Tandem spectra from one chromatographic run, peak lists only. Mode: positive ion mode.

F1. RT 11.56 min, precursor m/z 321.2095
mass | Abund
321.210 | 100.00
135.116 | 29.86
191.177 | 19.64
252.113 | 16.89
259.167 | 14.15
144.981 | 12.57
255.111 | 12.18
95.086 | 11.99
273.147 | 11.99
297.165 | 11.99
253.122 | 11.79
171.034 | 11.59
195.167 | 11.40
167.137 | 11.20
169.053 | 11.20
260.213 | 11.20
107.069 | 11.00
186.054 | 11.00
131.007 | 10.80
151.151 | 10.61
130.968 | 10.41
153.128 | 10.41
160.923 | 10.41
136.115 | 10.22
149.972 | 10.22
287.923 | 10.22
154.025 | 10.02
217.075 | 10.02
240.105 | 10.02
247.132 | 10.02
241.149 | 9.82
161.133 | 9.63
281.148 | 9.63
313.205 | 9.63
221.150 | 9.43
163.145 | 9.04

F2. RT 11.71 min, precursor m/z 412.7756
mass | Abund
337.204 | 100.00
319.193 | 70.36
341.229 | 38.57
320.191 | 35.96
339.223 | 28.08
235.100 | 22.31
221.097 | 21.52
340.227 | 21.00
250.104 | 19.95
295.185 | 19.95
338.203 | 19.69
161.135 | 19.42
166.056 | 18.12
124.997 | 17.59
97.965 | 17.32
267.106 | 17.32
383.250 | 16.80
163.017 | 16.54
184.983 | 16.54
308.962 | 16.54
236.092 | 16.27
162.940 | 16.02
180.985 | 16.02
347.226 | 16.02
164.983 | 15.75
239.098 | 15.49
328.837 | 15.49
240.032 | 15.22
184.074 | 14.97
131.000 | 14.70
291.161 | 14.70
357.226 | 14.70
313.201 | 14.44
319.241 | 14.44
257.134 | 14.17
75.963 | 13.92

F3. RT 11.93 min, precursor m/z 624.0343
mass | Abund
622.029 | 100.00
540.005 | 10.28
477.991 | 5.36
558.015 | 4.22
475.991 | 4.06
455.984 | 3.35
413.973 | 3.21
393.972 | 2.51
624.032 | 2.27
541.007 | 2.19
331.950 | 2.10

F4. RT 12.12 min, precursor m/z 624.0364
mass | Abund
622.029 | 100.00
540.005 | 12.45
477.989 | 5.89
558.020 | 4.09
393.970 | 3.07
455.986 | 2.07

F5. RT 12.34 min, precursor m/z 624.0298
mass | Abund
622.030 | 100.00
540.005 | 16.66
477.989 | 7.46
393.972 | 6.45
475.988 | 6.02
455.996 | 3.65
624.033 | 3.27
351.959 | 3.04
415.974 | 3.04
413.974 | 2.84
287.941 | 2.76
558.014 | 2.74
541.018 | 2.60
290.925 | 2.20
493.990 | 2.10

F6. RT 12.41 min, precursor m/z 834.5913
mass | Abund
184.073 | 100.00
651.531 | 42.36
146.981 | 26.88
653.548 | 20.74
283.012 | 18.27
185.073 | 16.17
650.545 | 14.23
834.597 | 14.06
627.532 | 13.54
775.520 | 13.00
775.536 | 13.00
832.561 | 12.66
774.513 | 12.48
317.992 | 12.30
647.620 | 12.30
738.382 | 11.43
743.979 | 11.43
234.011 | 11.25
609.646 | 11.07
774.584 | 11.07
389.246 | 10.72
778.604 | 10.55
610.604 | 10.37
654.694 | 10.19
709.409 | 10.02
786.555 | 10.02
341.314 | 9.84
499.225 | 9.84
809.584 | 9.84
383.055 | 9.67
455.850 | 9.49
628.741 | 9.49
652.531 | 9.49
356.984 | 9.31
550.734 | 9.31
635.105 | 9.31

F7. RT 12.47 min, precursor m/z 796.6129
mass | Abund
184.072 | 100.00
657.580 | 22.52
796.614 | 18.90
216.970 | 13.75
596.849 | 13.55
414.202 | 12.60
436.268 | 12.40
625.504 | 12.02
441.739 | 11.83
698.821 | 11.83
104.108 | 11.64
471.755 | 11.45
185.075 | 11.26
258.127 | 11.26
278.887 | 11.26
606.937 | 11.26
417.795 | 10.50
502.321 | 10.50
591.067 | 10.50
649.191 | 10.30
207.995 | 10.11
445.268 | 10.11
385.138 | 9.92
629.590 | 9.92
784.559 | 9.92
120.090 | 9.74
194.998 | 9.74
546.692 | 9.74
794.569 | 9.74
121.977 | 9.35
443.816 | 9.35
602.527 | 9.35
684.235 | 9.35
793.514 | 9.35
370.841 | 8.97
595.309 | 8.97

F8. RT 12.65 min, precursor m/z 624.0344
mass | Abund
622.029 | 100.00
540.004 | 11.60
558.017 | 6.74
475.997 | 5.13
477.992 | 4.69
393.966 | 4.34
455.991 | 3.21
331.943 | 2.95
413.974 | 2.71
624.037 | 2.70
541.008 | 2.48
186.960 | 2.13
540.068 | 2.11
291.939 | 2.04

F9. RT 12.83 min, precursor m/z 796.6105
mass | Abund
184.073 | 100.00
125.000 | 12.90
794.538 | 6.49
208.894 | 6.14
362.272 | 6.05
186.076 | 5.87
134.966 | 5.61
322.277 | 5.61
509.367 | 5.61
446.916 | 5.51
475.194 | 5.43
575.375 | 5.43
185.075 | 5.34
369.253 | 5.34
447.829 | 5.16
495.888 | 5.16
198.970 | 5.07
98.989 | 4.89
284.983 | 4.89
603.734 | 4.89
251.024 | 4.71
265.067 | 4.71
578.640 | 4.71
207.997 | 4.63
434.868 | 4.63
478.140 | 4.54
536.752 | 4.54
574.388 | 4.54
652.505 | 4.54
793.528 | 4.54
183.840 | 4.45
355.294 | 4.45
655.583 | 4.45
138.141 | 4.36
739.548 | 4.36
146.982 | 4.27

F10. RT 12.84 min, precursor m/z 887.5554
mass | Abund
627.530 | 100.00
628.534 | 39.99
283.017 | 28.69
341.307 | 27.69
629.539 | 25.46
630.545 | 25.46
269.226 | 21.81
885.540 | 17.77
93.068 | 13.73
211.097 | 13.33
242.006 | 12.52
119.086 | 12.12
284.027 | 12.12
288.001 | 12.12
339.302 | 12.12
442.668 | 12.12
535.738 | 12.12
704.441 | 12.12
226.944 | 11.72
163.115 | 11.52
175.146 | 11.32
221.197 | 11.32
442.861 | 11.32
548.747 | 11.32
342.303 | 11.11
150.135 | 10.91
285.215 | 10.91
317.060 | 10.91
458.241 | 10.91
608.418 | 10.91
361.273 | 10.71
553.807 | 10.71
243.206 | 10.50
245.227 | 10.50
494.656 | 10.50
285.016 | 10.30

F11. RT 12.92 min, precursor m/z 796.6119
mass | Abund
184.072 | 100.00
185.074 | 21.57
146.978 | 15.30
273.187 | 10.20
181.100 | 9.54
310.296 | 9.28
541.660 | 9.15
319.122 | 8.89
603.553 | 8.89
186.081 | 8.50
250.841 | 8.50
104.056 | 8.37
125.002 | 8.23
217.146 | 8.11
107.965 | 7.97
457.232 | 7.97
793.487 | 7.84
489.319 | 7.58
109.099 | 7.32
112.118 | 7.19
425.161 | 7.19
795.057 | 7.19
510.729 | 7.06
614.585 | 7.06
737.490 | 7.06
539.522 | 6.80
718.434 | 6.80
195.003 | 6.67
478.325 | 6.67
121.099 | 6.54
163.998 | 6.54
627.550 | 6.54
265.822 | 6.27
368.121 | 6.27
387.285 | 6.27
665.946 | 6.27

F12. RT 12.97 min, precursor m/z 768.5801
mass | Abund
184.072 | 100.00
628.535 | 17.46
768.585 | 16.50
564.544 | 15.56
709.516 | 15.19
750.219 | 15.19
194.997 | 14.23
558.778 | 14.04
125.001 | 12.71
186.073 | 12.71
753.777 | 12.52
282.274 | 11.96
408.298 | 11.57
563.540 | 11.19
658.913 | 11.00
373.887 | 10.63
621.879 | 10.63
269.858 | 10.44
482.047 | 10.44
164.924 | 10.25
204.081 | 10.25
322.877 | 10.25
475.194 | 10.25
629.576 | 10.25
646.461 | 9.87
146.985 | 9.68
712.594 | 9.68
500.855 | 9.48
438.299 | 9.30
478.566 | 9.30
524.995 | 9.30
630.545 | 9.30
710.513 | 9.30
199.982 | 9.11
514.491 | 9.11
765.586 | 9.11

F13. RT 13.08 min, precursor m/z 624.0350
mass | Abund
622.030 | 100.00
540.005 | 13.42
477.987 | 4.67
624.035 | 4.29
393.971 | 4.20
475.993 | 4.13
558.018 | 3.58
541.005 | 2.29
455.987 | 2.06

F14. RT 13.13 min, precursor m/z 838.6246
mass | Abund
184.073 | 100.00
838.628 | 13.17
651.526 | 11.07
208.000 | 10.91
836.615 | 10.91
125.002 | 10.40
185.075 | 9.81
652.524 | 7.30
652.576 | 7.30
155.030 | 7.13
147.115 | 6.88
834.671 | 6.71
184.107 | 6.54
651.599 | 6.54
654.566 | 6.29
655.570 | 5.96
653.554 | 5.79
578.525 | 5.62
133.102 | 5.54
656.575 | 5.54
155.008 | 5.37
577.511 | 5.37
184.210 | 5.29
294.939 | 5.12
596.732 | 5.12
347.108 | 4.86
104.104 | 4.78
576.340 | 4.78
657.556 | 4.70
727.966 | 4.70
835.620 | 4.70
459.247 | 4.61
579.530 | 4.61
105.063 | 4.53
109.097 | 4.53
664.431 | 4.53

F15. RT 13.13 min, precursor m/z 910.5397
mass | Abund
283.019 | 100.00
910.539 | 42.33
650.507 | 17.59
284.021 | 16.46
628.536 | 14.33
286.988 | 13.51
95.086 | 11.72
341.313 | 11.24
265.012 | 11.08
907.583 | 11.08
159.143 | 10.75
649.519 | 10.42
570.849 | 10.10
280.922 | 9.94
749.501 | 9.94
477.161 | 9.61
146.976 | 9.45
119.084 | 9.28
332.100 | 9.28
627.541 | 9.28
653.559 | 9.28
514.685 | 9.12
768.599 | 9.12
545.000 | 8.96
825.523 | 8.96
344.831 | 8.63
443.252 | 8.63
279.270 | 8.47
285.904 | 8.47
560.247 | 8.31
717.959 | 8.31
308.005 | 7.98
541.280 | 7.98
757.552 | 7.98
844.599 | 7.98
482.204 | 7.82

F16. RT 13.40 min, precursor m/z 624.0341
mass | Abund
622.028 | 100.00
540.005 | 12.44
475.994 | 5.39
477.992 | 5.13
558.013 | 4.97
624.040 | 4.72
455.984 | 3.75
393.965 | 3.61
331.950 | 3.56
415.974 | 3.05
413.971 | 2.41
395.972 | 2.14
269.932 | 2.08

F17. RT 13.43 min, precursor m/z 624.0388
mass | Abund
622.028 | 100.00
540.005 | 10.95
477.987 | 7.47
558.015 | 4.88
624.037 | 4.30
393.970 | 3.37
475.992 | 3.35
455.988 | 3.07
541.005 | 2.70
478.982 | 2.13
413.970 | 2.03

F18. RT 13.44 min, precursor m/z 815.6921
mass | Abund
184.073 | 100.00
185.074 | 12.05
630.561 | 6.54
186.074 | 6.24
812.602 | 6.11
813.600 | 5.73
207.996 | 5.21
629.547 | 4.91
634.589 | 4.65
631.558 | 4.39
815.682 | 4.13
792.046 | 4.00
606.551 | 3.57
778.788 | 3.36
795.023 | 3.27
628.552 | 3.23
108.081 | 3.01
605.528 | 3.01
448.714 | 2.97
415.941 | 2.93
627.538 | 2.93
632.592 | 2.80
184.007 | 2.76
777.728 | 2.76
461.771 | 2.71
630.522 | 2.71
772.060 | 2.71
524.393 | 2.67
146.986 | 2.63
201.163 | 2.63
341.200 | 2.63
774.506 | 2.54
438.795 | 2.50
317.159 | 2.45
506.379 | 2.37
531.623 | 2.37

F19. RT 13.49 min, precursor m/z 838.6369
mass | Abund
184.072 | 100.00
208.000 | 11.67
385.264 | 11.08
778.624 | 10.62
651.536 | 10.15
653.551 | 9.92
361.220 | 9.57
776.557 | 9.45
175.161 | 9.10
656.585 | 8.98
134.027 | 8.28
104.110 | 7.82
215.910 | 7.70
165.920 | 7.12
336.982 | 7.12
655.612 | 7.00
654.566 | 6.88
109.099 | 6.77
124.995 | 6.77
302.991 | 6.77
305.981 | 6.77
672.732 | 6.77
484.007 | 6.65
753.881 | 6.65
823.906 | 6.65
231.173 | 6.54
779.505 | 6.54
630.080 | 6.41
303.816 | 6.30
185.074 | 6.18
607.378 | 6.07
799.103 | 6.07
581.051 | 5.95
593.756 | 5.95
639.225 | 5.95
537.338 | 5.83

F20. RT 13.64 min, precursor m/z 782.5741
mass | Abund
184.073 | 100.00
146.979 | 21.46
723.509 | 14.90
782.572 | 13.82
642.561 | 9.58
721.466 | 9.09
724.535 | 8.48
762.524 | 8.48
337.110 | 8.00
444.747 | 7.76
408.266 | 7.51
214.142 | 7.39
329.820 | 7.39
350.248 | 7.15
432.357 | 7.15
485.049 | 7.15
401.897 | 7.03
243.156 | 6.91
145.857 | 6.79
294.874 | 6.79
619.108 | 6.79
657.463 | 6.79
390.240 | 6.67
363.284 | 6.54
677.588 | 6.54
69.973 | 6.43
327.777 | 6.43
486.989 | 6.43
760.129 | 6.43
184.013 | 6.30
537.384 | 6.30
447.236 | 6.18
591.871 | 6.18
643.586 | 6.18
465.268 | 6.06
780.554 | 6.06

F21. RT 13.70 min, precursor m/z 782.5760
mass | Abund
184.073 | 100.00
641.572 | 11.99
740.975 | 8.60
741.252 | 8.39
779.524 | 7.96
388.894 | 7.86
208.004 | 7.54
185.075 | 7.11
553.367 | 7.11
638.566 | 6.90
173.126 | 6.79
176.211 | 6.79
726.488 | 6.69
445.281 | 6.48
598.478 | 6.48
202.039 | 6.37
283.818 | 6.37
760.728 | 6.37
146.982 | 6.26
641.063 | 6.26
625.124 | 6.16
417.754 | 6.05
674.778 | 6.05
643.580 | 5.94
414.911 | 5.73
447.307 | 5.73
360.906 | 5.63
726.833 | 5.63
762.738 | 5.63
186.119 | 5.52
192.033 | 5.52
363.277 | 5.52
527.200 | 5.52
690.371 | 5.52
726.791 | 5.52
640.564 | 5.41

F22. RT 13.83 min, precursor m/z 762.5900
mass | Abund
184.073 | 100.00
760.179 | 14.90
760.525 | 12.37
760.836 | 8.82
577.511 | 8.36
760.571 | 7.82
521.243 | 7.45
471.305 | 6.73
740.487 | 6.54
575.496 | 6.27
188.847 | 6.00
759.991 | 6.00
581.367 | 5.82
374.233 | 5.73
186.078 | 5.64
249.075 | 5.55
718.502 | 5.55
62.053 | 5.27
671.400 | 5.27
185.076 | 5.18
346.779 | 5.18
326.261 | 5.09
447.298 | 5.09
184.004 | 5.00
762.590 | 5.00
446.873 | 4.91
525.332 | 4.91
244.965 | 4.82
125.038 | 4.73
326.776 | 4.73
226.959 | 4.64
284.814 | 4.64
339.320 | 4.54
549.371 | 4.54
728.716 | 4.54
554.861 | 4.46

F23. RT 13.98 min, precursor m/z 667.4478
mass | Abund
667.457 | 100.00
622.026 | 25.63
663.668 | 20.59
650.048 | 19.22
322.695 | 17.85
381.390 | 16.47
649.181 | 16.25
268.813 | 15.10
269.878 | 14.87
226.956 | 14.42
268.839 | 14.19
118.969 | 13.95
648.770 | 13.95
446.815 | 13.50
164.089 | 13.05
435.250 | 13.05
342.767 | 12.81
246.010 | 12.58
303.837 | 12.58
527.140 | 12.58
287.815 | 12.13
524.844 | 12.13
623.008 | 11.67
216.923 | 11.44
229.135 | 11.44
230.852 | 11.21
321.855 | 11.21
410.738 | 11.21
352.796 | 10.98
467.795 | 10.98
182.894 | 10.75
371.255 | 10.75
458.799 | 10.75
326.884 | 10.53
486.975 | 10.53
605.398 | 10.53

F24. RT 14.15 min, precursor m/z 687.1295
mass | Abund
687.130 | 100.00
518.299 | 16.53
186.133 | 11.74
180.087 | 10.91
226.947 | 10.91
162.906 | 10.74
108.085 | 10.58
553.353 | 10.41
315.040 | 10.08
419.248 | 10.08
336.803 | 9.92
273.187 | 9.75
396.980 | 9.09
636.591 | 9.09
395.095 | 8.92
459.234 | 8.92
511.723 | 8.92
314.867 | 8.59
518.335 | 8.59
683.470 | 8.59
617.588 | 8.43
619.370 | 8.43
378.329 | 8.26
447.303 | 8.26
593.707 | 8.26
294.105 | 8.10
353.963 | 8.10
437.786 | 8.10
485.689 | 8.10
195.145 | 7.93
668.228 | 7.93
373.018 | 7.77

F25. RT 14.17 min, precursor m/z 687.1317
mass | Abund
687.135 | 100.00
242.852 | 14.93
333.811 | 8.93
521.326 | 8.80
438.791 | 7.78
583.385 | 7.40
348.782 | 7.27
504.979 | 7.27
613.396 | 7.27
282.820 | 7.14
321.017 | 7.14
60.947 | 7.01
629.121 | 7.01
667.765 | 7.01
324.890 | 6.88
555.368 | 6.88
504.657 | 6.76
598.367 | 6.76
296.983 | 6.63
468.316 | 6.63
378.759 | 6.51
442.911 | 6.51
458.297 | 6.51
518.349 | 6.51
186.127 | 6.38
348.990 | 6.38
353.215 | 6.38
619.410 | 6.38
513.331 | 6.25
542.665 | 6.25

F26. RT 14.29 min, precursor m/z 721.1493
mass | Abund
721.155 | 100.00
451.293 | 20.80
184.083 | 18.35
661.142 | 17.44
718.881 | 16.33
262.974 | 14.99
718.218 | 14.77
484.326 | 14.54
718.716 | 14.32
157.123 | 13.87
681.442 | 13.87
694.880 | 13.20
689.524 | 12.98
296.899 | 12.76
369.910 | 12.76
108.085 | 12.30
158.960 | 12.30
387.124 | 12.30
616.228 | 12.30
681.489 | 12.08
196.898 | 11.86
668.480 | 11.86
705.434 | 11.63
233.171 | 11.41
375.204 | 11.41
376.334 | 11.41
432.286 | 11.19
463.886 | 11.19
505.336 | 11.19
576.378 | 11.19
371.236 | 10.96
692.480 | 10.96
719.557 | 10.96
598.420 | 10.74
538.671 | 10.52
415.114 | 10.29

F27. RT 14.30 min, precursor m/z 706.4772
mass | Abund
706.483 | 100.00
703.963 | 30.44
703.486 | 27.95
704.488 | 20.08
513.999 | 16.56
497.821 | 15.73
220.957 | 15.53
703.703 | 15.32
390.307 | 13.87
204.986 | 13.66
265.135 | 13.66
497.324 | 13.66
157.086 | 12.84
603.333 | 12.84
256.920 | 12.63
491.302 | 12.63
672.040 | 12.63
351.724 | 12.01
527.761 | 12.01
200.957 | 11.80
242.920 | 11.80
149.953 | 11.60
447.289 | 11.60
369.780 | 11.39
479.302 | 11.39
626.732 | 11.39
146.021 | 11.18
249.956 | 11.18
609.390 | 11.18
243.938 | 10.97
255.159 | 10.97
495.435 | 10.77
687.487 | 10.77
701.148 | 10.56
703.429 | 10.56
158.962 | 10.35

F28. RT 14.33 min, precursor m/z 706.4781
mass | Abund
706.480 | 100.00
703.721 | 15.21
349.258 | 14.82
421.918 | 14.62
200.949 | 14.23
444.961 | 13.45
692.444 | 13.45
322.205 | 13.06
704.226 | 13.06
124.083 | 12.87
692.951 | 12.48
195.145 | 12.28
262.920 | 12.08
495.821 | 12.08
675.967 | 12.08
321.141 | 11.89
378.906 | 11.89
703.982 | 11.69
527.346 | 11.50
320.845 | 11.30
370.948 | 11.30
499.306 | 11.11
670.452 | 11.11
394.917 | 10.92
631.840 | 10.92
132.990 | 10.72
298.907 | 10.72
302.198 | 10.72
686.794 | 10.72
204.986 | 10.53
605.403 | 10.53
672.707 | 10.53
700.027 | 10.14
226.953 | 9.94
250.970 | 9.94
365.294 | 9.94

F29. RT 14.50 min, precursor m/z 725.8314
mass | Abund
725.828 | 100.00
175.064 | 13.27
387.175 | 13.09
157.103 | 11.52
691.077 | 11.52
669.638 | 11.17
226.945 | 10.99
724.222 | 10.99
525.866 | 10.82
284.831 | 10.64
600.740 | 10.47
313.198 | 10.12
567.340 | 10.12
532.940 | 9.77
467.313 | 9.60
148.936 | 9.42
371.163 | 9.42
380.252 | 9.25
232.889 | 8.73
365.955 | 8.73
366.832 | 8.73
409.726 | 8.73
134.999 | 8.55
285.894 | 8.55
618.978 | 8.55
720.521 | 8.55
117.094 | 8.37
216.924 | 8.37
463.753 | 8.20
603.729 | 8.20
680.466 | 8.20
707.481 | 8.20

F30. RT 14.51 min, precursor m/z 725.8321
mass | Abund
725.828 | 100.00
226.952 | 14.06
582.876 | 11.50
342.238 | 11.02
409.284 | 11.02
707.217 | 11.02
640.418 | 10.54
639.754 | 10.38
233.901 | 10.22
334.826 | 10.06
150.971 | 9.91
583.385 | 9.91
706.487 | 9.75
722.430 | 9.58
503.723 | 9.42
116.078 | 9.27
314.874 | 9.27
385.181 | 9.11
284.811 | 8.62
496.329 | 8.62
569.362 | 8.47
525.839 | 8.31
547.656 | 8.31
621.403 | 8.31
428.249 | 8.15
386.878 | 7.99
506.684 | 7.82
542.717 | 7.82

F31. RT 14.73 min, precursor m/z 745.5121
mass | Abund
745.514 | 100.00
659.797 | 11.62
743.505 | 11.62
467.305 | 11.32
743.610 | 10.86
494.767 | 10.24
203.944 | 10.09
742.756 | 9.94
190.928 | 9.78
426.895 | 9.63
685.199 | 9.63
731.014 | 9.48
371.156 | 9.17
409.775 | 9.17
532.009 | 9.17
286.988 | 9.02
725.996 | 9.02
235.789 | 8.87
238.903 | 8.72
343.218 | 8.72
542.003 | 8.72
711.824 | 8.72
741.300 | 8.72
149.128 | 8.56
298.020 | 8.56
332.804 | 8.56
743.463 | 8.56
284.818 | 8.41
343.133 | 8.41
389.262 | 8.41
466.969 | 8.26
717.330 | 8.26
158.972 | 8.11
175.130 | 8.11
402.799 | 8.11
724.512 | 8.11

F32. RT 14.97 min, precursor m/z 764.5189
mass | Abund
764.525 | 100.00
761.006 | 14.42
115.964 | 12.74
467.283 | 11.68
365.103 | 11.38
208.135 | 10.02
491.836 | 10.02
701.975 | 9.71
744.755 | 9.56
706.470 | 9.26
753.285 | 9.26
305.156 | 9.11
122.933 | 8.95
460.852 | 8.95
747.386 | 8.95
404.806 | 8.80
432.969 | 8.80
466.973 | 8.80
300.957 | 8.50
176.140 | 8.34
478.662 | 8.34
408.257 | 8.20
433.267 | 8.20
449.815 | 8.20
147.032 | 8.04
186.991 | 8.04
245.838 | 7.89
394.992 | 7.89
467.812 | 7.89
571.043 | 7.89
747.903 | 7.89
216.929 | 7.74
226.951 | 7.74
390.248 | 7.74
468.303 | 7.74
707.158 | 7.74

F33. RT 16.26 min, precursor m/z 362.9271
mass | Abund
158.962 | 100.00
226.952 | 17.54
200.131 | 14.04
187.147 | 13.82
168.868 | 13.38
139.010 | 12.50
238.136 | 12.06
306.187 | 11.18
264.115 | 10.96
123.054 | 10.53
188.036 | 10.53
346.182 | 10.09
117.955 | 9.87
227.956 | 9.43
154.988 | 8.99
182.891 | 8.77
184.905 | 8.77
214.116 | 8.77
216.853 | 8.77
250.866 | 8.77
224.880 | 8.55
262.111 | 8.55
221.864 | 8.11
238.889 | 8.11
278.140 | 8.11
159.968 | 7.89
278.871 | 7.89
172.911 | 7.46
280.915 | 7.02
324.184 | 7.02

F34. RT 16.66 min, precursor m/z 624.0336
mass | Abund
622.029 | 100.00
540.005 | 11.98
477.989 | 5.00
558.016 | 4.12
475.992 | 2.44
393.970 | 2.33
541.011 | 2.15

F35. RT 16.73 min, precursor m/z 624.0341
mass | Abund
622.030 | 100.00
540.006 | 15.09
558.015 | 6.46
477.991 | 4.67
455.988 | 3.76
393.968 | 2.96
475.993 | 2.51
413.975 | 2.22
415.969 | 2.15

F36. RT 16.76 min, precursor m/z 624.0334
mass | Abund
622.029 | 100.00
540.003 | 10.99
477.989 | 5.89
558.018 | 4.31
475.993 | 3.46
624.031 | 3.20
393.970 | 3.01
455.986 | 2.91
415.972 | 2.16
541.013 | 2.02

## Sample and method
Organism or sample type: Mus musculus
Instrument: maXis
Preparation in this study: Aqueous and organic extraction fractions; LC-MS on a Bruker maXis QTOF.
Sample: extract: aqueous
Title: Mouse dataset
